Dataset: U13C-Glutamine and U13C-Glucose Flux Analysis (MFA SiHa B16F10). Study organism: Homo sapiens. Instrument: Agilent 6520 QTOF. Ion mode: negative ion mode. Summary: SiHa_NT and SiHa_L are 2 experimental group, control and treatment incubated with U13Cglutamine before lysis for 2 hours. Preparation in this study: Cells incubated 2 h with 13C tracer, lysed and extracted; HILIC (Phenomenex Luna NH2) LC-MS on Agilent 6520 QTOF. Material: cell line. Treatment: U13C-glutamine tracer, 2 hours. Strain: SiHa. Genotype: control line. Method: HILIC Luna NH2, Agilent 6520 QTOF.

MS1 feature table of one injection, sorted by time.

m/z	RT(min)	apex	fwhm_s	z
556.807	26.48	1.1e3	50	-
434.832	26.52	1.1e3	38	-
813.747	26.52	1.0e3	145	-
444.957	26.52	1.0e3	29	-
581.813	26.53	2.1e3	29	-
512.798	26.53	1.5e3	8	-
443.869	26.53	1.1e3	86	-
94.981	26.55	1.0e3	154	-
595.792	26.57	3.1e3	20	-
716.760	26.57	2.0e3	307	-
674.790	26.57	1.7e3	94	-
198.955	26.57	1.7e3	54	-
561.820	26.57	1.4e3	16	-
350.911	26.57	1.2e3	24	-
381.905	26.58	1.7e3	25	-
276.929	26.58	1.5e3	10	-
272.884	26.58	1.5e3	35	-
1124.652	26.60	1.0e3	9	-
422.862	26.62	1.3e3	57	-
193.056	26.62	1.2e3	9	-
673.774	26.62	1.2e3	71	-
735.770	26.63	2.0e3	251	1
593.779	26.63	1.8e3	147	-
460.829	26.63	1.0e3	67	-
296.885	26.65	1.7e3	30	-
690.762	26.65	1.6e3	99	-
137.042	26.65	1.2e3	409	-
554.817	26.67	2.9e3	190	-
538.805	26.67	1.6e3	266	-
698.755	26.67	1.4e3	14	-
270.934	26.67	1.1e3	21	-
265.003	26.67	1.1e3	35	-
168.963	26.68	1.9e3	13	-
264.007	26.68	1.7e3	139	-
508.811	26.68	1.6e3	63	-
674.783	26.68	1.3e3	10	-
717.761	26.68	1.3e3	323	1
630.792	26.70	2.7e3	159	1
434.971	26.70	1.6e3	89	-
812.742	26.70	1.5e3	6	-
701.797	26.70	1.4e3	12	-
318.149	26.70	1.2e3	27	-
254.953	26.70	1.0e3	7	-
613.786	26.72	2.3e3	168	-
176.937	26.72	1.5e3	10	-
150.937	26.72	1.2e3	24	-
551.810	26.73	2.5e3	100	-
1001.919	26.73	1.8e3	133	-
1041.039	26.73	1.5e3	7	-
654.754	26.73	1.5e3	103	-
313.899	26.75	1.5e3	58	-
120.037	26.75	1.2e3	64	-
334.143	26.75	1.0e3	20	-
708.774	26.77	1.8e3	61	-
216.914	26.77	1.2e3	56	-
261.128	26.77	1.0e3	11	-
210.921	26.78	2.0e3	13	-
672.753	26.78	2.0e3	174	-
408.823	26.78	1.1e3	11	-
362.899	26.78	1.1e3	13	-
373.865	26.80	2.1e3	188	-
628.745	26.80	1.9e3	60	-
304.168	26.80	1.1e3	22	-
256.874	26.82	1.2e3	11	-
592.321	26.82	1.0e3	15	-
581.351	26.85	1.1e3	9	-
402.191	26.87	1.3e3	15	-
516.802	26.87	1.2e3	18	-
623.357	26.87	1.1e3	29	-
235.923	26.88	1.6e3	31	-
193.059	26.88	1.6e3	8	-
717.373	26.88	1.1e3	7	-
551.796	26.90	1.4e3	8	-
508.810	26.90	1.3e3	23	-
715.380	26.90	1.2e3	27	-
683.355	26.92	1.1e3	13	-
714.380	26.92	1.0e3	19	-
314.883	26.93	1.8e3	33	-
655.350	26.93	1.1e3	12	-
417.264	26.93	1.1e3	12	-
390.964	26.95	2.3e3	87	-
168.964	26.95	2.1e3	68	-
448.264	26.95	1.3e3	20	-
626.338	26.95	1.3e3	17	-
197.904	26.95	1.1e3	42	-
377.188	26.95	1.1e3	20	-
270.882	26.97	2.1e3	87	-
268.155	26.97	1.5e3	21	-
595.780	26.97	1.3e3	24	-
657.356	26.97	1.2e3	23	-
658.365	26.97	1.1e3	14	-
716.375	26.98	1.0e3	9	-
150.935	26.98	1.0e3	10	-
462.278	27.00	1.4e3	17	-
235.111	27.00	1.2e3	26	-
175.955	27.02	1.8e3	25	-
196.995	27.02	1.7e3	131	-
477.286	27.02	1.3e3	21	-
644.361	27.02	1.2e3	46	-
157.947	27.02	1.1e3	36	-
171.137	27.02	1.1e3	17	-
494.289	27.02	1.1e3	18	-
195.033	27.03	1.6e3	33	-
669.371	27.03	1.2e3	24	-
685.369	27.03	1.2e3	22	-
332.886	27.03	1.1e3	19	-
345.014	27.05	2.0e3	79	-
168.966	27.05	1.8e3	8	-
645.354	27.05	1.2e3	62	-
446.268	27.05	1.1e3	54	-
491.290	27.05	1.1e3	23	-
682.366	27.05	1.0e3	29	-
699.387	27.07	2.2e3	43	-
492.804	27.07	1.8e3	13	-
406.247	27.07	1.3e3	9	-
171.139	27.07	1.2e3	135	-
256.961	27.07	1.1e3	42	-
596.791	27.07	1.1e3	18	-
659.360	27.08	1.4e3	37	-
617.356	27.08	1.3e3	20	-
673.367	27.08	1.3e3	39	-
434.276	27.08	1.1e3	24	-
519.845	27.08	1.1e3	14	-
475.302	27.10	2.5e3	30	-
701.381	27.10	1.5e3	32	1
495.295	27.10	1.2e3	25	-
420.231	27.10	1.1e3	30	-
285.047	27.12	3.0e3	249	-
607.381	27.12	2.3e3	50	-
609.356	27.12	1.2e3	29	-
315.252	27.12	1.1e3	7	-
199.170	27.13	2.1e3	18	-
489.289	27.13	1.6e3	41	-
463.280	27.13	1.5e3	12	-
288.912	27.13	1.3e3	16	-
60.018	27.13	1.1e3	13	-
315.255	27.13	1.1e3	16	-
195.026	27.15	1.9e3	15	-
581.356	27.15	1.3e3	13	-
296.887	27.15	1.3e3	30	-
700.390	27.15	1.1e3	17	-
713.382	27.15	1.0e3	11	-
427.001	27.17	3.2e3	21	1
643.365	27.17	2.0e3	33	-
94.039	27.17	1.9e3	16	-
735.371	27.17	1.2e3	42	1
608.376	27.17	1.1e3	32	-
466.276	27.17	1.0e3	13	-
408.991	27.18	2.9e3	21	1
459.306	27.18	2.0e3	68	-
380.974	27.18	1.6e3	34	-
525.662	27.18	1.1e3	7	-
432.263	27.20	2.4e3	90	-
261.128	27.20	1.7e3	113	-
486.967	27.20	1.4e3	15	1
717.389	27.20	1.0e3	10	-
625.357	27.20	1.0e3	6	-
433.293	27.22	3.3e3	64	-
330.995	27.22	2.7e3	78	-
461.291	27.22	2.6e3	47	-
449.288	27.22	2.6e3	67	-
514.674	27.22	2.2e3	20	2
494.961	27.22	1.6e3	50	-
430.972	27.22	1.5e3	23	-
418.248	27.22	1.4e3	65	-
417.263	27.22	1.1e3	17	-
447.275	27.23	2.7e3	36	-
452.998	27.23	1.3e3	16	-
235.110	27.23	1.3e3	7	-
623.368	27.23	1.1e3	20	-
445.287	27.23	1.1e3	10	-
473.289	27.25	1.9e3	77	-
491.802	27.25	1.6e3	17	-
390.250	27.25	1.5e3	64	-
463.274	27.25	1.4e3	8	1
465.281	27.25	1.3e3	27	-
550.769	27.27	1.8e3	40	-
323.189	27.27	1.2e3	18	-
325.031	27.28	1.8e3	17	-
581.365	27.28	1.4e3	44	-
476.301	27.28	1.3e3	19	-
462.284	27.28	1.2e3	8	-
450.286	27.28	1.1e3	35	-
346.121	27.30	2.3e3	21	-
195.030	27.30	1.9e3	10	-
448.268	27.30	1.7e3	64	-
406.239	27.30	1.6e3	10	-
460.300	27.30	1.1e3	16	-
313.988	27.30	1.1e3	66	-
228.206	27.32	2.1e3	26	-
295.161	27.32	1.9e3	20	-
235.112	27.32	1.6e3	50	-
439.115	27.32	1.6e3	25	-
430.968	27.32	1.5e3	13	-
263.104	27.32	1.1e3	9	-
475.302	27.33	2.3e3	41	-
318.152	27.33	1.5e3	23	-
491.300	27.33	1.4e3	39	-
519.327	27.35	1.8e3	46	-
176.937	27.35	1.4e3	9	-
474.289	27.35	1.1e3	30	-
517.095	27.35	1.0e3	17	-
477.291	27.37	1.3e3	40	-
337.063	27.37	1.0e3	11	-
423.043	27.38	1.5e3	11	-
591.336	27.38	1.2e3	60	-
493.313	27.38	1.1e3	48	-
279.160	27.38	1.1e3	19	-
700.386	27.38	1.0e3	10	-
297.153	27.40	1.8e3	23	-
150.936	27.40	1.2e3	68	-
176.978	27.40	1.1e3	7	-
404.233	27.42	1.8e3	70	-
347.104	27.42	1.4e3	12	-
489.301	27.42	1.3e3	9	-
483.307	27.42	1.1e3	12	-
347.209	27.42	1.1e3	45	-
192.070	27.43	2.2e3	126	-
261.131	27.45	1.6e3	6	-
254.908	27.45	1.4e3	25	-
463.279	27.45	1.3e3	22	-
435.276	27.45	1.2e3	54	-
457.287	27.47	1.1e3	18	-
217.102	27.48	1.3e3	74	-
318.149	27.50	1.6e3	219	-
476.304	27.50	1.2e3	24	-
291.100	27.50	1.2e3	23	-
417.267	27.52	1.1e3	35	-
284.268	27.53	2.0e3	21	-
491.799	27.53	1.6e3	10	-
1001.911	27.53	1.5e3	5	-
364.889	27.53	1.4e3	90	-
519.110	27.55	1.6e3	32	-
347.097	27.55	1.4e3	8	-
462.288	27.55	1.2e3	14	-
210.923	27.57	2.5e3	37	-
285.048	27.60	3.0e3	119	-
447.273	27.60	2.2e3	46	-
345.014	27.60	1.8e3	75	-
304.170	27.60	1.7e3	70	-
209.068	27.60	1.2e3	44	-
478.838	27.62	1.1e3	20	-
1001.927	27.62	1.1e3	7	-
199.169	27.63	1.0e3	20	-
520.847	27.65	1.4e3	18	-
491.803	27.67	1.2e3	48	-
419.086	27.67	1.2e3	9	-
360.119	27.68	1.7e3	10	-
273.008	27.70	1.0e3	36	-
603.067	27.72	2.2e3	32	-
461.291	27.72	1.7e3	16	-
319.888	27.72	1.5e3	41	-
413.874	27.73	2.9e3	14	-
194.932	27.73	2.8e3	15	-
288.910	27.73	2.4e3	36	-
595.780	27.73	1.2e3	13	-
613.786	27.73	1.2e3	95	1
480.176	27.73	1.2e3	14	-
569.097	27.75	2.0e3	23	1
596.809	27.75	1.3e3	9	-
489.294	27.75	1.2e3	38	-
265.004	27.77	1.5e3	27	-
604.069	27.77	1.2e3	30	-
356.001	27.77	1.0e3	30	-
958.520	27.78	2.3e3	29	2
647.075	27.78	1.9e3	25	-
311.113	27.78	1.8e3	32	-
707.037	27.78	1.2e3	27	-
263.101	27.78	1.1e3	10	-
427.141	27.80	1.4e3	15	-
587.108	27.80	1.3e3	21	-
409.233	27.82	1.9e3	8	-
307.079	27.82	1.1e3	22	-
596.799	27.83	1.3e3	8	-
373.869	27.83	1.0e3	31	-
437.971	27.85	1.3e3	95	-
595.791	27.85	1.2e3	48	-
330.903	27.85	1.0e3	7	-
254.906	27.87	1.1e3	8	-
287.912	27.88	1.0e3	27	-
293.044	27.88	1.0e3	11	-
170.003	27.88	1.0e3	11	-
539.142	27.90	1.2e3	13	-
260.918	27.92	1.6e3	10	-
120.036	27.92	1.4e3	34	-
959.522	27.92	1.4e3	43	-
596.807	27.92	1.3e3	9	1
404.232	27.92	1.2e3	35	-
194.905	27.93	2.5e3	7	-
176.933	27.93	1.1e3	8	-
444.965	27.95	1.6e3	45	-
560.807	27.95	1.3e3	80	1
449.284	27.97	1.4e3	7	-
461.288	27.98	1.4e3	31	-
463.279	27.98	1.1e3	25	-
477.840	28.00	2.5e3	142	-
478.839	28.00	1.4e3	62	-
263.099	28.00	1.3e3	14	-
195.033	28.02	2.6e3	140	-
168.964	28.02	1.4e3	9	-
291.103	28.02	1.3e3	10	-
320.886	28.02	1.2e3	36	-
407.255	28.02	1.0e3	15	-
459.830	28.03	1.1e3	80	-
270.938	28.05	1.5e3	41	-
433.138	28.05	1.2e3	22	-
655.795	28.05	1.1e3	75	-
295.156	28.05	1.0e3	15	-
431.835	28.07	1.5e3	35	-
205.160	28.08	1.9e3	19	-
307.083	28.08	1.2e3	11	-
436.970	28.10	3.2e3	222	-
551.812	28.10	1.0e3	56	-
277.123	28.12	1.3e3	72	-
635.207	28.12	1.3e3	23	-
449.288	28.12	1.2e3	30	-
579.816	28.13	2.9e3	110	-
407.162	28.13	1.3e3	7	-
228.206	28.13	1.2e3	22	-
439.876	28.15	3.3e3	151	-
399.863	28.15	2.8e3	87	-
260.920	28.15	2.1e3	69	-
514.947	28.15	1.4e3	110	-
469.242	28.15	1.3e3	8	-
266.154	28.17	1.9e3	9	-
273.012	28.17	1.0e3	9	-
235.114	28.17	1.0e3	8	-
260.919	28.18	2.0e3	83	-
413.857	28.20	3.1e3	15	-
515.152	28.20	1.3e3	34	-
168.963	28.20	1.3e3	6	-
596.808	28.20	1.3e3	17	-
291.099	28.20	1.1e3	20	-
439.113	28.20	1.1e3	128	-
519.849	28.22	3.0e3	154	-
520.849	28.22	2.2e3	150	-
499.844	28.22	2.1e3	101	-
317.893	28.22	1.5e3	41	-
334.146	28.22	1.3e3	81	-
319.891	28.22	1.3e3	7	-
176.929	28.22	1.2e3	19	-
416.873	28.23	3.0e3	123	1
638.783	28.23	2.1e3	100	-
330.909	28.23	1.2e3	48	-
577.819	28.25	2.6e3	115	-
596.814	28.25	1.4e3	30	-
448.261	28.25	1.4e3	14	-
660.202	28.25	1.3e3	37	-
293.176	28.25	1.3e3	32	-
516.802	28.25	1.0e3	26	-
433.287	28.27	1.2e3	33	-
682.791	28.27	1.1e3	113	-
435.972	28.27	1.1e3	76	-
272.882	28.27	1.1e3	31	-
459.307	28.27	1.0e3	5	-
441.872	28.28	2.5e3	183	-
265.003	28.28	1.5e3	14	-
400.861	28.28	1.3e3	88	-
449.279	28.28	1.1e3	14	-
288.911	28.30	2.3e3	30	-
656.792	28.30	1.9e3	109	-
357.998	28.30	1.3e3	57	-
573.185	28.30	1.1e3	9	-
339.897	28.32	2.6e3	83	-
263.102	28.32	1.3e3	11	-
319.888	28.32	1.3e3	101	-
304.170	28.32	1.2e3	15	-
539.143	28.32	1.2e3	37	-
297.031	28.32	1.0e3	7	-
433.292	28.33	1.4e3	10	-
639.784	28.33	1.2e3	68	-
494.946	28.35	1.6e3	6	-
585.341	28.37	1.2e3	27	-
433.977	28.37	1.2e3	57	-
960.028	28.37	1.2e3	27	-
377.191	28.37	1.1e3	14	-
657.792	28.37	1.1e3	84	-
317.890	28.38	1.4e3	12	-
580.814	28.40	2.0e3	117	-
320.885	28.40	1.1e3	71	-
489.293	28.42	1.1e3	19	-
459.302	28.42	1.0e3	26	-
210.924	28.43	3.3e3	15	-
413.858	28.43	2.8e3	5	-
275.107	28.43	2.3e3	190	-
340.896	28.43	1.4e3	47	-
622.824	28.45	1.1e3	95	-
719.172	28.45	1.1e3	29	-
573.191	28.47	1.4e3	10	-
340.895	28.47	1.3e3	62	-
473.284	28.48	1.0e3	41	-
293.177	28.50	1.3e3	12	-
448.265	28.50	1.0e3	21	-
138.936	28.52	1.7e3	31	-
313.251	28.52	1.1e3	10	-
448.986	28.53	1.6e3	124	-
317.893	28.53	1.3e3	44	-
473.291	28.57	1.1e3	9	-
469.211	28.58	1.7e3	19	-
146.029	28.60	2.1e3	384	-
